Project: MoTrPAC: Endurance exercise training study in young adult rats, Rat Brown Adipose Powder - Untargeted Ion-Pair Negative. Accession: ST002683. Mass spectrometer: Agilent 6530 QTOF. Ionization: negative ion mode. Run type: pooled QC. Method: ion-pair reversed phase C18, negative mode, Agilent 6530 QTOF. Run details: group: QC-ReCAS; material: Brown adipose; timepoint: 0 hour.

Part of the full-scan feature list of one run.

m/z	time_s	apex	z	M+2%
335.033	390	3.0e3	-	-
399.064	390	3.0e3	-	-
417.036	390	2.3e3	-	-
288.963	390	2.1e3	-	-
264.904	390	2.0e3	-	-
420.965	390	1.9e3	-	-
394.972	390	1.9e3	-	-
316.979	391	7.2e3	1	-
111.020	391	4.3e3	-	-
371.033	391	3.1e3	-	-
386.977	391	2.5e3	-	-
418.965	391	2.4e3	-	-
369.055	391	1.8e3	-	-
259.023	392	5.6e3	-	-
453.011	392	4.9e3	-	-
341.023	392	4.8e3	-	-
229.013	392	3.9e3	-	-
392.967	392	3.6e3	-	-
400.976	392	3.2e3	-	-
528.995	392	3.1e3	-	-
306.952	392	2.7e3	-	-
388.957	393	3.1e3	-	-
206.961	393	2.3e3	-	-
401.044	393	2.2e3	-	-
436.947	393	2.1e3	-	-
476.958	393	2.0e3	-	-
598.956	393	1.9e3	-	-
334.978	394	3.8e3	-	-
587.003	394	2.5e3	-	-
311.015	394	2.3e3	-	-
276.942	395	5.4e3	-	-
346.297	395	4.9e3	1	-
364.967	395	4.1e3	-	-
200.955	395	3.2e3	-	-
368.153	395	2.8e3	-	-
114.935	395	2.6e3	-	-
555.085	395	2.3e3	-	-
358.948	396	3.9e3	-	-
385.004	396	3.8e3	-	-
282.958	396	3.7e3	-	-
